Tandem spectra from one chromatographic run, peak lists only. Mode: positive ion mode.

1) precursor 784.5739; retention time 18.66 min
strong (>30%): 183.984 184.983 185.973 743.362
medium (5-30%): 645.422 186.948
weak (<5%): 663.471 528.474 187.999 496.851 547.244 530.191 499.306

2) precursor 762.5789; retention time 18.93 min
strong (>30%): 184.073 186.078 185.077
medium (5-30%): 187.081
weak (<5%): 125.000 188.082 127.004

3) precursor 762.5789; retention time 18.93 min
strong (>30%): 184.043 186.040 185.020
medium (5-30%): 187.027
weak (<5%): 188.073 498.440 503.481 499.307 504.460 497.418

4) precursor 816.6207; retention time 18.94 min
strong (>30%): 758.570 631.571
medium (5-30%): 675.557 799.627 184.076 630.738
weak (<5%): 385.305 688.114 757.566 633.504 371.280 781.260 718.516 506.395

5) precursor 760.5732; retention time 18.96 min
strong (>30%): 183.969
medium (5-30%): 185.008 186.023

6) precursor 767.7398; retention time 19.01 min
strong (>30%): 184.040 185.086
medium (5-30%): 708.574 707.447 669.537 584.501 626.414 527.375
weak (<5%): 451.554 640.322 599.547 482.512 670.395 578.322

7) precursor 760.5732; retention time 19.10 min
strong (>30%): 184.044
medium (5-30%): 185.040 186.139
weak (<5%): 498.403 497.341

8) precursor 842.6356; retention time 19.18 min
strong (>30%): 184.073 659.501 146.982
medium (5-30%): 637.519 783.495
weak (<5%): 513.242 282.172 293.134 767.429 390.371 431.729 124.998 730.281 454.812

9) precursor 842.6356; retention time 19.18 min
strong (>30%): 783.452 784.558
medium (5-30%): 659.449 657.620
weak (<5%): 782.379 184.098 656.621 655.611 701.545

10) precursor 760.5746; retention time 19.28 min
strong (>30%): 184.051
medium (5-30%): 185.012 186.025
weak (<5%): 636.583 497.382

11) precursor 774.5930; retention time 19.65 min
strong (>30%): 183.973
medium (5-30%): 390.193 184.967 650.449 385.171 185.947 756.443 649.434
weak (<5%): 715.460 714.448 520.305 511.322

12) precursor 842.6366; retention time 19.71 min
strong (>30%): 784.515 783.432
medium (5-30%): 657.637 701.442 184.065
weak (<5%): 824.538 810.661 690.032 714.759 713.981 462.292 561.484 458.306 550.411

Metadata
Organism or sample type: Homo sapiens
MS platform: LTQ Velos ETD
This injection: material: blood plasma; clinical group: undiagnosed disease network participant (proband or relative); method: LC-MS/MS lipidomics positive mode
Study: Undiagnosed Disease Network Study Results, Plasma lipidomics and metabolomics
